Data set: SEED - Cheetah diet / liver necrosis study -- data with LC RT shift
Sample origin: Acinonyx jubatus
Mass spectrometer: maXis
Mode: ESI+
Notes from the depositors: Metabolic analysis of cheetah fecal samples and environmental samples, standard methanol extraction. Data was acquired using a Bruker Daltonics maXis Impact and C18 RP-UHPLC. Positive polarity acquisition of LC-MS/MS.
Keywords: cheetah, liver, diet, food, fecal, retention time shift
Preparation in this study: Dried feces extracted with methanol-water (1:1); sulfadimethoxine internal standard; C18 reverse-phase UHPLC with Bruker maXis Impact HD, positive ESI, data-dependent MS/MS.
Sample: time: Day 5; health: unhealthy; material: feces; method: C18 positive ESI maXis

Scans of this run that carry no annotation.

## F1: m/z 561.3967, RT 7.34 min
m/z       intensité
561.3973  1.00

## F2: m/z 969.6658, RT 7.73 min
m/z       intensité
138.9084  0.05
969.6707  1.00

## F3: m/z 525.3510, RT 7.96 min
m/z       intensité
80.9496   0.03
117.0891  0.04
389.2512  0.04
525.3530  1.00

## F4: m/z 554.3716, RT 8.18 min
m/z       intensité
389.2526  0.03
554.3736  1.00

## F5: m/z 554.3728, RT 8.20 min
m/z       intensité
175.1340  0.03
296.8434  0.02
554.3730  1.00

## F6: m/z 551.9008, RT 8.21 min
m/z       intensité
389.2570  1.00

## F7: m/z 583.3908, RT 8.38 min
m/z       intensité
117.0909  0.04
331.2158  0.04
346.7942  0.04
558.0161  0.06
583.3928  1.00

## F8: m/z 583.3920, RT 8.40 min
m/z       intensité
447.2899  0.03
558.0214  0.03
583.3939  1.00

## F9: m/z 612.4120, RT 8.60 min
m/z       intensité
117.0918  0.03
389.2459  0.03
612.4151  1.00

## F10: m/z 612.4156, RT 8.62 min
m/z       intensité
389.2484  0.03
612.4142  1.00

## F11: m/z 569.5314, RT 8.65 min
m/z       intensité
95.0871   0.07
117.0369  0.07
129.0750  0.06
184.8893  0.09
239.2408  0.06
257.2283  0.06
313.2927  0.05
317.2548  0.07
331.2999  0.05
551.5195  0.11
552.5231  0.05
569.5347  1.00

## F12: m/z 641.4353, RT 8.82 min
m/z       intensité
137.0073  0.08
153.0026  0.05
171.0117  0.04
373.3068  0.04
389.2424  0.03
391.3073  0.07
641.4359  1.00

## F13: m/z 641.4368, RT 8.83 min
m/z       intensité
121.0152  0.02
137.0096  0.06
153.0036  0.03
155.0184  0.02
171.0148  0.06
373.2951  0.02
389.2532  0.02
391.3060  0.06
392.3035  0.02
447.2899  0.04
505.3447  0.02
641.4368  1.00

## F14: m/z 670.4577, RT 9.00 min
m/z       intensité
137.0089  0.09
171.0119  0.06
352.8001  0.04
670.4581  1.00

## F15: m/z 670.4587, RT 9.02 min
m/z       intensité
137.0097  0.07
171.0158  0.03
317.7882  0.03
334.7881  0.03
353.7921  0.03
391.3001  0.03
419.3458  0.03
644.5995  0.03
670.4567  1.00

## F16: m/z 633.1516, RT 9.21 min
m/z       intensité
73.0502   0.02
149.0443  0.02
223.0668  0.02
225.0614  0.04
283.0459  0.04
285.0148  0.03
287.0125  0.03
300.0693  0.02
301.0542  0.02
355.0683  0.07
356.0737  0.12
357.0659  0.08
358.0730  0.04
361.0285  0.04
371.1056  0.02
372.0988  0.02
633.1481  1.00

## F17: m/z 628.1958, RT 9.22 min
m/z       intensité
73.0474   0.10
207.0308  0.08
223.0641  0.38
224.0649  0.13
225.0429  0.22
267.0003  0.16
281.0500  0.17
285.0093  0.30
286.0090  0.12
299.0609  0.31
300.0664  0.10
355.0702  1.00
356.0703  0.24
357.0692  0.15
359.0272  0.13
371.1033  0.17
372.1039  0.08
429.0919  0.10

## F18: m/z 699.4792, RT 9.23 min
m/z       intensité
699.3301  0.03
699.4771  1.00

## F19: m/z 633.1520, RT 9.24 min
m/z       intensité
207.0341  0.03
223.0657  0.09
224.0663  0.04
225.0613  0.06
281.0496  0.02
286.0133  0.02
287.0076  0.03
299.0570  0.04
300.0654  0.03
301.0599  0.05
355.0719  0.05
356.0740  0.09
357.0701  0.13
358.0685  0.04
360.0313  0.02
371.1003  0.03
373.0950  0.04
633.1508  1.00

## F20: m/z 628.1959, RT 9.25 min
m/z       intensité
153.0057  0.10
223.0638  0.45
224.0665  0.13
225.0402  0.13
267.0006  0.19
281.0527  0.35
285.0092  0.24
287.0105  0.09
297.0841  0.11
299.0605  0.31
300.0618  0.10
341.0161  0.09
355.0709  1.00
356.0717  0.35
357.0730  0.21
359.0254  0.19
371.1005  0.16
625.0354  0.12

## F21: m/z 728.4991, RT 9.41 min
m/z       intensité
101.1006  0.04
190.8995  0.04
728.4983  1.00

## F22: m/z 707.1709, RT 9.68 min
m/z       intensité
223.0606  0.06
224.0680  0.03
284.8180  0.03
285.0100  0.03
299.0655  0.05
301.0591  0.05
355.0716  0.09
356.0697  0.04
357.0682  0.06
358.0705  0.03
359.0284  0.03
360.0240  0.02
361.0269  0.06
372.1087  0.02
373.1033  0.03
430.0956  0.02
431.0908  0.04
707.1703  1.00

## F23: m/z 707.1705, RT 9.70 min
m/z       intensité
223.0640  0.06
224.0629  0.03
225.0632  0.02
281.0562  0.02
285.0101  0.02
299.0657  0.04
301.0565  0.04
343.0172  0.03
355.0711  0.07
356.0706  0.07
357.0679  0.10
358.0667  0.03
361.0283  0.05
371.1010  0.02
372.1000  0.03
373.0912  0.02
431.0896  0.03
707.1703  1.00

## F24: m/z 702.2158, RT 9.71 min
m/z       intensité
223.0638  0.35
224.0640  0.10
225.0441  0.08
267.0014  0.14
281.0521  0.18
285.0087  0.17
299.0623  0.35
300.0636  0.09
341.0216  0.19
355.0720  1.00
356.0719  0.19
357.0711  0.24
359.0280  0.35
360.0292  0.09
371.1001  0.26
372.1049  0.11
429.0882  0.27
430.0907  0.08

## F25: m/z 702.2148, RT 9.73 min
m/z       intensité
167.0542  0.11
223.0654  0.41
224.0637  0.09
225.0471  0.22
266.9989  0.11
281.0520  0.19
285.0111  0.32
299.0629  0.40
341.0211  0.25
355.0714  1.00
356.0720  0.39
357.0697  0.31
359.0300  0.31
360.0279  0.13
371.1045  0.25
372.0990  0.10
429.0954  0.17
430.0891  0.14

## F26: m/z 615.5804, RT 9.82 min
m/z       intensité
540.0051  0.05
615.5790  1.00

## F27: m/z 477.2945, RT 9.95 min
m/z       intensité
80.9504   0.05
91.0517   0.08
147.1175  0.13
177.0135  0.03
253.0428  1.00
254.0453  0.13
271.0565  0.08
307.1086  0.07
309.1045  0.53
310.1084  0.19
328.1212  0.04
363.1734  0.09
365.1686  0.27
366.1688  0.06

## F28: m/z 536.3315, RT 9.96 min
m/z       intensité
253.0426  0.56
254.0451  0.06
281.2965  0.17
282.2793  1.00
283.2863  0.12
299.3035  0.14
309.1049  0.70
310.1107  0.18
318.7892  0.05
327.1135  0.06
363.1692  0.06
363.7892  0.04
365.1670  0.83
366.1717  0.16
421.2287  0.17
454.7892  0.04
499.2766  0.21
500.2753  0.06

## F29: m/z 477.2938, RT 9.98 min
m/z       intensité
91.0560   0.05
147.1185  0.11
153.0035  0.05
171.0161  0.06
251.0435  0.07
253.0422  1.00
254.0466  0.22
271.0524  0.06
307.1058  0.07
308.1106  0.05
309.1046  0.33
310.1109  0.06
354.3120  0.07
363.1734  0.07
365.1671  0.23
366.1747  0.06

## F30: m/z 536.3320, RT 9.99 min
m/z       intensité
253.0444  0.31
281.2956  0.19
282.2804  1.00
283.2836  0.27
299.3062  0.27
309.1057  0.60
310.1138  0.06
318.7919  0.06
336.8039  0.03
363.1740  0.04
363.7873  0.05
365.1671  0.52
366.1710  0.15
383.1752  0.04
408.7918  0.05
421.2350  0.06
477.2874  0.03
499.2741  0.19

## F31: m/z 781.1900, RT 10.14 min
m/z       intensité
223.0637  0.10
281.0526  0.04
285.0085  0.04
299.0631  0.09
300.0636  0.06
301.0605  0.05
355.0685  0.17
356.0699  0.12
357.0688  0.22
359.0226  0.05
361.0267  0.08
371.0980  0.05
373.0999  0.05
430.0906  0.04
431.0865  0.04
432.0940  0.04
445.1242  0.04
781.1876  1.00

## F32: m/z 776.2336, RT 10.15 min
m/z       intensité
149.0445  0.11
223.0642  0.27
225.0434  0.15
266.9990  0.12
281.0527  0.21
285.0097  0.15
299.0611  0.48
300.0643  0.13
341.0208  0.13
355.0708  1.00
356.0718  0.38
357.0695  0.23
359.0298  0.33
360.0269  0.11
371.1007  0.32
372.1033  0.11
429.0883  0.31
445.1230  0.10

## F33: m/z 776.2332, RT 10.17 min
m/z       intensité
223.0636  0.30
224.0645  0.08
267.0005  0.10
281.0509  0.16
285.0096  0.18
297.0829  0.10
299.0629  0.39
341.0175  0.14
355.0702  1.00
356.0698  0.35
357.0689  0.20
359.0298  0.32
360.0320  0.09
371.1007  0.29
372.1046  0.12
429.0906  0.22
430.0869  0.10
445.1205  0.09

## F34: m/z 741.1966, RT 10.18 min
m/z       intensité
147.0664  0.13
149.0452  0.33
167.0562  0.33
221.0841  0.16
225.0440  0.21
239.0958  0.32
281.0521  0.54
282.0519  0.16
285.0106  0.21
299.0626  1.00
300.0632  0.22
301.0583  0.19
341.0164  0.21
355.0717  0.17
359.0295  0.51
360.0303  0.19
415.0393  0.23
429.0880  0.12

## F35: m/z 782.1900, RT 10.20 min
m/z       intensité
224.0613  0.06
225.0543  0.06
283.0545  0.06
284.8186  0.06
299.0631  0.09
300.0626  0.06
301.0509  0.05
355.0676  0.11
356.0715  0.05
357.0655  0.16
358.0670  0.09
359.0320  0.07
359.0671  0.07
361.0307  0.10
371.1125  0.05
373.1011  0.06
782.1882  1.00

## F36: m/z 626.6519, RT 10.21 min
m/z       intensité
393.9786  0.03
477.9859  0.05
478.9935  0.05
540.0060  0.04
541.0110  0.13
542.0131  0.06
559.0180  0.05
560.0198  0.03
622.0295  0.05
623.0327  1.00
624.0343  0.76
625.0403  0.09

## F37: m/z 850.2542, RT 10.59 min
m/z       intensité
223.0649  0.28
281.0518  0.13
285.0109  0.15
297.0831  0.07
299.0618  0.28
300.0617  0.08
341.0185  0.12
355.0703  1.00
356.0709  0.29
357.0694  0.22
359.0283  0.25
371.1015  0.34
372.1040  0.10
373.0956  0.07
429.0902  0.23
430.0886  0.11
431.0900  0.07
445.1158  0.06

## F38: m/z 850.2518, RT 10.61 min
m/z       intensité
223.0634  0.17
225.0419  0.11
266.9994  0.09
281.0522  0.18
285.0110  0.16
299.0627  0.26
341.0184  0.12
355.0703  1.00
356.0701  0.38
357.0682  0.21
359.0292  0.31
360.0287  0.10
371.1018  0.37
372.1028  0.13
373.0974  0.08
429.0898  0.21
430.0909  0.10
445.1194  0.10

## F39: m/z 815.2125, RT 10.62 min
m/z       intensité
149.0445  0.26
167.0572  0.15
221.0859  0.17
225.0400  0.14
239.0962  0.32
240.0949  0.14
267.0030  0.16
281.0494  0.14
285.0106  0.30
299.0618  0.54
300.0596  0.16
301.0606  0.11
341.0121  0.16
344.9839  0.11
355.0711  1.00
356.0681  0.31
357.0708  0.22
359.0311  0.23

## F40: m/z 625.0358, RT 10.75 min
m/z       intensité
477.9899  0.05
540.0074  0.12
558.0177  0.04
622.0295  1.00
623.0326  0.18

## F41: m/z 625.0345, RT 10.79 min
m/z       intensité
477.9903  0.04
540.0067  0.11
558.0184  0.04
622.0295  1.00
623.0327  0.18

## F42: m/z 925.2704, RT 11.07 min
m/z       intensité
223.0632  0.15
281.0499  0.13
285.0116  0.11
299.0624  0.21
341.0173  0.12
355.0700  1.00
356.0715  0.27
357.0679  0.18
359.0280  0.29
371.1009  0.42
372.1043  0.15
373.0959  0.11
429.0891  0.38
430.0897  0.11
431.0850  0.08
445.1214  0.14
922.0107  0.31
923.0131  0.10

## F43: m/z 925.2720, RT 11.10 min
m/z       intensité
223.0637  0.22
281.0526  0.16
285.0102  0.12
297.0815  0.10
299.0620  0.29
341.0183  0.12
355.0706  1.00
356.0716  0.33
357.0681  0.22
359.0284  0.26
371.1007  0.41
372.1019  0.11
373.0952  0.09
429.0879  0.34
430.0864  0.13
445.1187  0.18
922.0103  0.45
923.0147  0.11

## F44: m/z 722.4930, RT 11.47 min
m/z       intensité
439.2024  0.07
495.2657  0.35
496.2719  0.06
551.3291  0.39
552.3331  0.17
553.3430  0.04
607.3925  0.41
608.3947  0.17
663.4570  0.25
664.4572  0.12
665.4628  0.05
685.4364  1.00
686.4401  0.31

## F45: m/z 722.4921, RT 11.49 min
m/z       intensité
115.9638  0.03
439.2028  0.08
495.2657  0.40
496.2699  0.13
551.3310  0.39
552.3301  0.14
553.3371  0.04
607.3933  0.29
608.3945  0.19
663.4559  0.24
664.4554  0.09
665.4611  0.03
685.4373  1.00
686.4427  0.28

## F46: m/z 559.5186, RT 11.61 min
m/z       intensité
559.3889  0.06
559.4237  0.05
559.5202  1.00

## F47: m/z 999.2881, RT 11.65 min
m/z       intensité
223.0648  0.17
281.0530  0.18
299.0612  0.21
341.0228  0.09
355.0710  1.00
356.0716  0.33
357.0692  0.15
359.0298  0.34
360.0269  0.10
371.1000  0.37
372.1005  0.14
373.0963  0.10
415.0357  0.08
429.0893  0.48
430.0871  0.12
431.0843  0.09
445.1212  0.17
447.1115  0.09

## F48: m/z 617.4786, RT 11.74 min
m/z       intensité
115.9643  0.07
269.9386  0.04
291.9435  0.05
331.9540  0.08
351.9576  0.04
393.9683  0.21
413.9765  0.15
415.9738  0.07
455.9899  0.17
457.9810  0.08
475.9919  0.20
477.9885  0.27
540.0070  0.88
541.0054  0.04
558.0200  0.36
559.5185  1.00
560.5248  0.45
615.5857  0.12

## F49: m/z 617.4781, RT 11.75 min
m/z       intensité
269.9379  0.10
289.9478  0.12
331.9559  0.21
351.9644  0.13
373.9732  0.08
393.9713  0.21
413.9756  0.17
415.9711  0.17
455.9852  0.17
475.9918  0.34
477.9896  0.57
540.0046  1.00
540.9999  0.08
558.0180  0.42
559.5166  0.78
560.5213  0.43
561.5264  0.08
615.5798  0.16
